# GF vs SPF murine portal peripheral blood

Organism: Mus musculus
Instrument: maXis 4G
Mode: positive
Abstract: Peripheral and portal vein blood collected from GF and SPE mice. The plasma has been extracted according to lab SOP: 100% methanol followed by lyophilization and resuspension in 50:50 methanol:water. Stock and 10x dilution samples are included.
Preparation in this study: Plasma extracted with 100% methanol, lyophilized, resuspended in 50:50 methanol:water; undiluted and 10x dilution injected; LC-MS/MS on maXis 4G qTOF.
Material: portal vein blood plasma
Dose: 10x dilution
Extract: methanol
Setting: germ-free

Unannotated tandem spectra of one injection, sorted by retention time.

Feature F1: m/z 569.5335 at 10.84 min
strong (>30%): 569.5300
medium (5-30%): 89.0658 123.0453 266.0644 320.0346 478.3305 511.7431 515.8396 566.3255 567.2670

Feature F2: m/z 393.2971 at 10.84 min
strong (>30%): 393.2983
medium (5-30%): 158.9725 217.2020 221.1173 256.9970 347.1846 352.9104 369.2879 372.1979 377.2357

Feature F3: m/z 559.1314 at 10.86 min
strong (>30%): 559.1299
medium (5-30%): 121.1031 175.0958 183.0633 193.1250 223.0728 286.1336 321.2368 329.0888 497.1964

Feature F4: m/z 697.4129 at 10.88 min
strong (>30%): 184.0749 697.4164
medium (5-30%): 95.0836 99.0414 153.0526 295.1677 303.2273 334.1762 350.9975 412.2506

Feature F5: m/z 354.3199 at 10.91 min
strong (>30%): 313.2928 331.3049 354.3160
medium (5-30%): 75.0278 77.0054 95.0172 147.0830 314.2946 332.3047 349.3143

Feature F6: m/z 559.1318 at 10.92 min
strong (>30%): 559.1321
medium (5-30%): 267.0056 338.0811
weak (<5%): 299.0782 360.7098 409.7566 424.0641 437.2423 494.3573 521.1306

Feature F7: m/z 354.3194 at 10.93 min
strong (>30%): 313.2947 331.3029 354.3197
medium (5-30%): 99.0649 117.0746 131.0903 184.0749 314.2952 332.3068 349.3200

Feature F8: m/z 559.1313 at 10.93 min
strong (>30%): 559.1326
medium (5-30%): 223.0660 299.0619 358.0785
weak (<5%): 184.0724 227.0428 301.0607 373.1007 374.0983 427.3377

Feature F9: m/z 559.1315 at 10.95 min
strong (>30%): 559.1317
medium (5-30%): 184.0770 224.0670 373.0988
weak (<5%): 148.0712 208.0410 253.1480 281.0484 557.2896 557.3650

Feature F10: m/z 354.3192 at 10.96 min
strong (>30%): 313.2899 331.3016 354.3170
medium (5-30%): 75.0284 77.0065 99.0644 117.0750 147.0852 314.3005 332.3102

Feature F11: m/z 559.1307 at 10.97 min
strong (>30%): 559.1292
medium (5-30%): 210.0971 253.1109 298.9397 301.0603 371.1642 379.1610 418.7418 419.2477 557.2833

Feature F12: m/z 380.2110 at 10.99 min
strong (>30%): 174.9927 203.0212 213.0410 337.1670 339.1818 355.1927 357.1921 359.1911
medium (5-30%): 185.0087 340.1792

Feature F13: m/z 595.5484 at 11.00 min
strong (>30%): 595.5464
medium (5-30%): 310.3136 577.5375
weak (<5%): 109.1017 111.1157 123.0421 207.0163 379.1742 478.3351 563.5244

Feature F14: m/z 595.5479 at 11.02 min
strong (>30%): 593.5981 595.5519
medium (5-30%): 297.1290 310.3107 363.1741 431.2775 433.2974 434.3044 575.0410 593.2953

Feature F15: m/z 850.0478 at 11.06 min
strong (>30%): 184.0730 807.9991
medium (5-30%): 235.9758 245.9366 266.9326 488.6960 675.9808 694.0021 809.0090 850.0550

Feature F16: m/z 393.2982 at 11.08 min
strong (>30%): 393.2993
medium (5-30%): 103.0487 163.1118 183.0827 192.1478 212.1399 349.1955 353.2868 368.2843 391.1686

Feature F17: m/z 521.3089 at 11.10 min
strong (>30%): 521.3104
medium (5-30%): 104.1098 189.0893 271.0228 310.2773 329.2013 379.2150 387.2412 461.2515 507.4218

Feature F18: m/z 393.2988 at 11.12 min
strong (>30%): 393.2998
medium (5-30%): 149.0282 153.0034 184.0726 191.0062 332.2940 353.2845 359.2891 360.2848 391.2415

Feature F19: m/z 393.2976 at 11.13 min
strong (>30%): 393.2972
medium (5-30%): 83.0872 111.0775 143.0914 184.0831 235.0961 353.2773 359.7885 368.2897 368.7814

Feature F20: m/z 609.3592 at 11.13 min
strong (>30%): 609.3625
medium (5-30%): 139.0766 204.0881 237.1110 285.0066 318.9514 322.0845 425.1758 491.3038 606.4189

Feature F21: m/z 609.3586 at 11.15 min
strong (>30%): 609.3548
medium (5-30%): 97.1005 158.0534 184.0715 299.0620 355.0682 393.7523 504.3354 521.5772 544.7784

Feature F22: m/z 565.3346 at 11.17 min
strong (>30%): 565.3383
medium (5-30%): 83.0864 131.0513 139.0721 141.0689 305.2076 341.1144 381.3065 410.2718 563.2702

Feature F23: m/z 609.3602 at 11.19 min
strong (>30%): 609.3592
medium (5-30%): 184.0732 197.0787 298.9335 319.2822 355.0675 356.0775 371.0956 590.5767 606.4590

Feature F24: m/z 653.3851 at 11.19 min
strong (>30%): 653.3834
medium (5-30%): 135.1152 179.1053 184.0746 223.0984 299.2187 315.1327 318.0102 383.3321 413.1741

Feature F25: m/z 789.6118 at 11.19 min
strong (>30%): 184.0741
medium (5-30%): 125.0009 185.0758 785.5850 786.5908 787.6685
weak (<5%): 785.4805 787.6022

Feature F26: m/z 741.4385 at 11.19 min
strong (>30%): 184.0758 603.5284 741.4325
medium (5-30%): 137.0562 343.1537 478.3261 510.2064 560.0881 600.5301 601.5150

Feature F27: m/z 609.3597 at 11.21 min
strong (>30%): 609.3635
medium (5-30%): 80.9503 184.0716 226.0553 235.1365 267.1260 289.1033 355.0640 393.2968 606.4263

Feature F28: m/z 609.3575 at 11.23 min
strong (>30%): 609.3605
medium (5-30%): 125.0975 194.1138 255.1203 263.0854 279.1576 295.1467 422.7928 564.3771 607.3622

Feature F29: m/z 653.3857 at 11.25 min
strong (>30%): 653.3819
medium (5-30%): 123.0514 135.0397 183.0792 184.0708 239.1203 253.1050 403.2143 427.3165 432.3650

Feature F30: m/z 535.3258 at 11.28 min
strong (>30%): 535.3232
medium (5-30%): 179.0715 233.0573 282.2839 284.8361 356.0687 391.2189 479.2513 533.2666 533.3401

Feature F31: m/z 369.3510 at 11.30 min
strong (>30%): 147.1165 369.3505
medium (5-30%): 81.0712 109.1020 123.1168 135.1162 203.1783 355.0769 360.7802 367.2218

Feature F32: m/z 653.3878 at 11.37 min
strong (>30%): 653.3909
medium (5-30%): 118.0873 126.0514 227.1891 239.0910 284.9525 321.2375 329.1656 366.1367 593.8012

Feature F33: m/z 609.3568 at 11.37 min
strong (>30%): 609.3614
medium (5-30%): 123.0429 227.0219 237.1231 249.1134 311.1334 327.1764 372.1147 563.0334 607.2811

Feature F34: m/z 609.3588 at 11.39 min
strong (>30%): 609.3593
medium (5-30%): 123.0447 182.0914 197.0841 202.0192 207.1256 299.0596 329.2132 393.3017 453.2501

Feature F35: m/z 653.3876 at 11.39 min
strong (>30%): 653.3873
medium (5-30%): 147.1230 200.1200 255.1230 341.0688 367.2160 395.2242 459.8037 509.3000 651.3541

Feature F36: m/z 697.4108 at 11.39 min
strong (>30%): 697.4102
medium (5-30%): 121.0656 124.9988 184.0769 234.1947 237.1326 360.3287 441.0658 694.6279 695.3669

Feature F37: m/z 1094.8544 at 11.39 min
strong (>30%): 419.2751 496.3574 497.3585 1094.8525
medium (5-30%): 166.9962 184.0742 239.1272 420.2859 437.2834 498.3518

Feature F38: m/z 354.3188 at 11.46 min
strong (>30%): 331.3036
medium (5-30%): 93.0350 117.0716 131.0877 313.2961 314.2889 332.3055 349.3173 350.3200 354.3201

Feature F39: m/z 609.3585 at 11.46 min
strong (>30%): 609.3580
medium (5-30%): 127.1143 169.0474 269.1366 279.1232 355.0714 359.1735 367.2026 607.2664 607.3224

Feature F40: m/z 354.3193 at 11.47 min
strong (>30%): 313.2983 331.3044 332.3042 354.3185
medium (5-30%): 75.0261 77.0069 113.0774 117.0743 314.2908 333.3139

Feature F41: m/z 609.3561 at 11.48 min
strong (>30%): 609.3612
medium (5-30%): 184.0724 210.1163 235.0900 271.1166 277.1410 289.8655 383.2038 607.2070 607.2969

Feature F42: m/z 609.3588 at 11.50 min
strong (>30%): 609.3585
medium (5-30%): 123.0426 147.0384 197.0813 225.0440 268.0035 287.1110 355.0708 607.2974 607.3840

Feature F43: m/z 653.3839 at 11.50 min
strong (>30%): 653.3842
medium (5-30%): 152.0782 159.9687 164.0743 213.0481 237.1104 295.1541 541.1672 650.3589 651.3401

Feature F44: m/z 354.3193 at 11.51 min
strong (>30%): 117.0746 331.3051 354.3209
medium (5-30%): 101.0421 131.0899 147.0846 313.2983 314.2998 332.3032 349.3163

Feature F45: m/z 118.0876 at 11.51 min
strong (>30%): 118.0871
medium (5-30%): 76.9337
weak (<5%): 80.9377 92.9501 95.0657 97.0164 111.9479

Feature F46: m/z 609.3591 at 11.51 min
strong (>30%): 609.3602
medium (5-30%): 86.0988 123.0446 177.1282 237.1058 255.1296 283.0598 549.2754 607.3178 607.4528

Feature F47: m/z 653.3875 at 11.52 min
strong (>30%): 653.3942
medium (5-30%): 123.0452 124.9979 286.8273 583.1218 588.3417 589.2499 651.3059 651.3429 651.4307

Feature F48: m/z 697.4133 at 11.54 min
strong (>30%): 697.4071
medium (5-30%): 184.0713 194.1219 239.0911 267.0713 357.1501 369.1275 493.2804 676.6218 695.6210

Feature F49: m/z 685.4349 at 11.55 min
strong (>30%): 685.4251
medium (5-30%): 135.0849 184.0449 184.0748 199.0048 207.0220 353.2843 354.2848 671.7800 683.4787

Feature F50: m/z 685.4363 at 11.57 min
strong (>30%): 353.2821 685.4330
medium (5-30%): 80.9511 191.0085 313.1259 354.2883 360.2036 369.2484 515.9243 557.2913

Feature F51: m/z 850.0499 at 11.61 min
strong (>30%): 184.0730 807.9973
medium (5-30%): 138.0597 146.9786 155.9818 238.0749 551.3268 809.0070 810.0325 850.0497

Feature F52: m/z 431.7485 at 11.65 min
strong (>30%): 86.0984 163.0144 184.0707 189.0067
medium (5-30%): 124.9999 140.9855 166.0652 183.0016 191.0052 393.3069

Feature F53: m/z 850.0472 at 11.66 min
strong (>30%): 807.9977
medium (5-30%): 184.0744 551.3339 675.9952 808.9979 810.0120 850.0485
weak (<5%): 228.9143 283.1180 388.2323

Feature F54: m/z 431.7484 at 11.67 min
strong (>30%): 86.0985 125.0015 167.0026 180.9793 184.0751 189.0057 215.0225 237.0455 283.2596 382.1722

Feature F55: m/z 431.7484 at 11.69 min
strong (>30%): 86.0976 163.0157 167.0109 184.0747 199.0085 205.0203 382.1680
medium (5-30%): 125.0031 192.9996 263.0721

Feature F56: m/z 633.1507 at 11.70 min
strong (>30%): 633.1495
medium (5-30%): 223.0647 357.0722 372.1031 373.1060
weak (<5%): 209.0126 224.0632 225.0669 226.0450 267.0135

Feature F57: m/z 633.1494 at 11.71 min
strong (>30%): 633.1500
weak (<5%): 207.0356 223.0664 225.0440 298.0850 301.0683 355.0708 357.0687 371.0993 373.0983

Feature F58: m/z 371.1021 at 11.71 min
strong (>30%): 285.0086 355.0690
medium (5-30%): 123.0390 266.9973 268.9832 287.0064 356.0714 357.0679 369.2661 369.3511

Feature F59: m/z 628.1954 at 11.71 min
strong (>30%): 223.0639 299.0645 371.1011
medium (5-30%): 207.0327 225.0455 281.0523 285.0082 355.0736 356.0728 372.1065

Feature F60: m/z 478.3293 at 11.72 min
strong (>30%): 124.0484 126.0218 150.0670 163.0181 165.0238 183.0670 191.1088 211.1015 279.1828 476.2592

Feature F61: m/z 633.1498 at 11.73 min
strong (>30%): 633.1478
medium (5-30%): 223.0598 224.0653 225.0410 283.0439 343.0070 357.0688 373.0998 478.3326 631.4130

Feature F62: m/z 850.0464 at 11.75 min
strong (>30%): 184.0751 808.0067 809.0109
medium (5-30%): 212.9182 245.9402 248.9204 550.3353 655.9730 675.9778 850.0391

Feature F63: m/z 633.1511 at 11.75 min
strong (>30%): 633.1469
medium (5-30%): 197.1124 225.0404 268.9836 299.0587 350.3428 361.0097 619.5406 630.5243 631.3335

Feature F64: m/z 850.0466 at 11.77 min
strong (>30%): 184.0743 807.9976
medium (5-30%): 123.0522 228.9160 355.0726 541.9674 807.7679 808.9998 809.9965 850.0556

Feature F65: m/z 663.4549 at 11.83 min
strong (>30%): 327.0761 328.0789 383.1432 439.2048 495.2670 496.2792 551.3339 607.3839 608.3857 663.4626

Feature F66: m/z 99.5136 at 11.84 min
strong (>30%): 88.0064 97.0117 98.0071
medium (5-30%): 78.9987 79.9996 84.0002 97.1120

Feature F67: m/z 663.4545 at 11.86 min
strong (>30%): 327.0787 439.2016 495.2695 607.3845 663.4528
medium (5-30%): 242.8535 383.1425 551.3270 552.3213 609.3978

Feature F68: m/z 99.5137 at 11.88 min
strong (>30%): 88.0048 89.0032 97.0111
medium (5-30%): 78.9984 79.9978 83.0858 85.0001 98.0082

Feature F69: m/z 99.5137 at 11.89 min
strong (>30%): 88.0047 89.0035 97.0094 98.0089
medium (5-30%): 79.0017 79.9983

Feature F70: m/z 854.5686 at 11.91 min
strong (>30%): 146.9836 184.0741 854.5651
medium (5-30%): 117.0718 164.9576 671.5104 672.4998 808.0045 808.9877 851.0518

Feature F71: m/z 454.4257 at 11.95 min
strong (>30%): 166.1223 184.1342 270.3167 271.3207 436.4131 437.4198 454.4250
medium (5-30%): 95.0906 138.1302 413.2762

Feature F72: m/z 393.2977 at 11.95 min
strong (>30%): 149.0235 393.2999
medium (5-30%): 83.0880 154.9544 184.0701 193.0860 208.9778 223.1005 227.1815 391.2061

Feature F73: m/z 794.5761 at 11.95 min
strong (>30%): 184.0733
medium (5-30%): 86.0985 185.0759 794.5783
weak (<5%): 791.6498

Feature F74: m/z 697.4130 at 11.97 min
strong (>30%): 184.0746 697.4136
medium (5-30%): 123.0417 125.0006 169.0500 267.1255 439.3163 675.5891 693.6117
weak (<5%): 243.1243

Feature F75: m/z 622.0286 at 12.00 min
strong (>30%): 622.0289
medium (5-30%): 540.0090
weak (<5%): 228.9133 254.9274 274.9282 287.9517 329.9564 352.9462 413.9722 558.0143

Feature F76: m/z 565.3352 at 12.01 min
strong (>30%): 565.3374
medium (5-30%): 89.0750 99.1167 207.0604 295.1098 310.3107 402.1260 476.2127 525.6802 561.3992

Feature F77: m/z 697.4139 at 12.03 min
strong (>30%): 184.0747
medium (5-30%): 125.0007 697.4120

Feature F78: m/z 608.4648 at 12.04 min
strong (>30%): 104.1067 184.0768 608.4592
medium (5-30%): 87.0602 88.0768 166.0161 186.0776 255.1284 574.6921 605.4760

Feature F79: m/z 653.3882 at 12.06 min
strong (>30%): 653.3904
medium (5-30%): 111.0803 184.0734 306.1903 353.1615
weak (<5%): 155.0142 231.1045 408.7373 595.3413 632.3270

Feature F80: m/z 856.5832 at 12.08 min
strong (>30%): 146.9835 184.0732 673.5219 854.5662 856.5812
medium (5-30%): 86.0963 651.5310 671.5076 672.5145 674.5251

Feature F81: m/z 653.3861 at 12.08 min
strong (>30%): 653.3814
medium (5-30%): 156.0787 205.0977 209.0801 221.0873 419.1955 465.2318 651.4070
weak (<5%): 506.3635 651.3003

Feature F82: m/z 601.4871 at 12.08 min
strong (>30%): 164.9865 179.0017 194.9934 197.0098 229.0020 601.4932
medium (5-30%): 210.9902 214.9886 247.0102 599.4550

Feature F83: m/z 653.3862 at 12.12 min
strong (>30%): 653.3875
medium (5-30%): 164.0784 181.0851 184.0766
weak (<5%): 139.0739 152.9989 181.0324 377.7473 397.2094 436.0687

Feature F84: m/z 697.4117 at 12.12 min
strong (>30%): 184.0748 697.4131
weak (<5%): 124.9991 262.2490

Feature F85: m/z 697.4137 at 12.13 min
strong (>30%): 184.0744
medium (5-30%): 125.0005 185.0775 337.2831 697.4151
weak (<5%): 86.0969

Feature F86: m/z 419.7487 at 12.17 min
strong (>30%): 86.0974 184.0752 361.1678
medium (5-30%): 85.1029 87.1007 95.0885 125.0025 191.0010 241.0329 363.1635

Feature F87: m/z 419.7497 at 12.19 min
strong (>30%): 86.0978 184.0731 211.0309 361.1688
medium (5-30%): 124.9993 163.0157 181.0205 201.0039 203.0229 223.0299

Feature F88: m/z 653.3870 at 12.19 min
strong (>30%): 653.3872
medium (5-30%): 478.3343
weak (<5%): 113.0685 135.1192 226.1542 235.1319 256.2391 375.2493 561.2507 564.1527

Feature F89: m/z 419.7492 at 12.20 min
strong (>30%): 140.9866 163.0161 184.0737 361.1717
medium (5-30%): 86.0974 124.9989 199.0067 211.0220 229.0383 265.1082

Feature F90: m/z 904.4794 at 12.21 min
strong (>30%): 305.9788 902.4905 904.4676
medium (5-30%): 184.0743 306.9882 478.3311 479.3343 483.3520 526.3199 782.5789

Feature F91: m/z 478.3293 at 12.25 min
strong (>30%): 125.0023 279.1173 478.3281
medium (5-30%): 137.0072 151.0390 220.0448 251.1239 275.0485 332.1698 475.4163

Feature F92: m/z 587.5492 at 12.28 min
strong (>30%): 587.5472
weak (<5%): 80.9514 123.0457 181.0793 184.0746 209.0776 225.0696 310.3115 333.2403 420.2013

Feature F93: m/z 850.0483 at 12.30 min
strong (>30%): 184.0746 808.0020
medium (5-30%): 185.0806 245.9455 246.9206 357.0591 675.9864 809.0013 809.9991 850.0472

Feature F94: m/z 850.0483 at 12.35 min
strong (>30%): 184.0745 807.9998
medium (5-30%): 175.9876 248.9168 305.9822 371.1060 391.9522 675.9829 809.0048 850.0475

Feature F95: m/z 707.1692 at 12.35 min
strong (>30%): 184.0750 707.1672
medium (5-30%): 223.0673 225.0654 226.0411 285.0123 359.0272 372.0988 373.1004 447.1194

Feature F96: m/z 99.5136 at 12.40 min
strong (>30%): 88.0054 89.0035 97.0110
medium (5-30%): 79.0008 79.9977 83.9975 98.0090

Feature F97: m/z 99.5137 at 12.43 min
strong (>30%): 88.0055 89.0064 97.0110
medium (5-30%): 79.0022 84.9967 98.0084

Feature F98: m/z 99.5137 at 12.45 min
strong (>30%): 88.0054 97.0117
medium (5-30%): 76.9343 79.0003 89.0038 98.0088

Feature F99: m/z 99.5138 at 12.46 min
strong (>30%): 88.0061 97.0103 98.0088
medium (5-30%): 78.9820 79.9930 89.0053 93.0045 93.0604

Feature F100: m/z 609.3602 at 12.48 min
strong (>30%): 609.3610
medium (5-30%): 104.1085 184.0733
weak (<5%): 97.0993 171.1154 255.1381 268.1622 310.3091 313.1610 606.4012

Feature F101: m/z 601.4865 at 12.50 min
strong (>30%): 179.0011 194.9980 601.4866
medium (5-30%): 164.9857 197.0124 212.9880 213.0088 229.0024 247.0169 281.1044

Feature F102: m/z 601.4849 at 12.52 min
strong (>30%): 179.0016 194.9985 601.4850
medium (5-30%): 164.9857 197.0123 198.9959 210.9963 213.0067 214.9873 281.1058

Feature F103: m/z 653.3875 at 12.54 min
strong (>30%): 653.3870
medium (5-30%): 184.0720
weak (<5%): 137.0558 146.0916 199.0550 202.0060 223.0946 408.3038 531.7664 650.4374

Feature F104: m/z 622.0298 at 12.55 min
strong (>30%): 622.0300
medium (5-30%): 264.2701 540.0049
weak (<5%): 208.9668 243.9421 245.9381 289.9431 393.9657 455.9914 475.9996

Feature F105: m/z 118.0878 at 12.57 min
strong (>30%): 118.0874
medium (5-30%): 76.9332
weak (<5%): 77.9343 91.0565 95.0191

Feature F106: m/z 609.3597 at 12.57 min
strong (>30%): 609.3588
weak (<5%): 104.1099 123.0452 181.0811 233.1916 265.1954 271.1116 356.0671 607.3117 607.4111

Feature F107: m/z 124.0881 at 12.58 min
strong (>30%): 124.0890
medium (5-30%): 115.9655 116.9726
weak (<5%): 82.9391 98.9605 117.9585

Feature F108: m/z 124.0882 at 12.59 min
strong (>30%): 124.0889
medium (5-30%): 98.9603 102.9578 115.9655 116.9733
weak (<5%): 79.0561 84.9446 84.9908 107.0616

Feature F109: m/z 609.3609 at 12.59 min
strong (>30%): 609.3615
medium (5-30%): 607.3159
weak (<5%): 83.0883 310.3070 323.1415 333.1662 345.1563 478.3288 606.4196 607.7322

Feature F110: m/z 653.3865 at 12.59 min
strong (>30%): 653.3878
weak (<5%): 189.0793 227.0927 271.1572 283.1158 365.1948 541.2588 600.9998 607.3856 650.4200

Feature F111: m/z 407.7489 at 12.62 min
strong (>30%): 184.0778 337.1674 339.1680
medium (5-30%): 86.0965 125.0000 163.0154 174.9867 181.0234 189.0072 225.0431

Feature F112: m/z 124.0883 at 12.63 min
strong (>30%): 115.9652 124.0883
medium (5-30%): 92.9477 96.0699 105.9532 116.9722
weak (<5%): 80.0571 95.0483 106.0311 107.0497

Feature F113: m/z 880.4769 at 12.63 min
strong (>30%): 305.9809 880.4749
medium (5-30%): 86.0958 104.1032 125.0021 184.0767 288.9792 289.9848 306.9821 309.1308

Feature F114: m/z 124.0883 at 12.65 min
strong (>30%): 124.0875
medium (5-30%): 115.9661 116.9733
weak (<5%): 81.0514 83.9396 92.9513 97.9586 102.9584 105.9564

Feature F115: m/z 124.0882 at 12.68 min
strong (>30%): 124.0881
medium (5-30%): 115.9657 116.9729
weak (<5%): 82.0659 84.9530 98.9573 118.9859

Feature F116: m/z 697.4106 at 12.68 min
strong (>30%): 697.4119
medium (5-30%): 184.0755
weak (<5%): 90.0317 123.0417 225.0411 311.3021 371.1039 417.2133 506.1921 677.5870

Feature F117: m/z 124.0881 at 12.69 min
strong (>30%): 116.9736 124.0887
medium (5-30%): 83.0642 111.9467 115.9658
weak (<5%): 84.9486 102.9552 109.0689 118.9700 120.9668

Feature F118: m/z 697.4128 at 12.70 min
strong (>30%): 264.2694 697.4136
medium (5-30%): 184.0756 252.2656 265.2759 282.2820 520.5112 521.5103 682.5613 683.5610
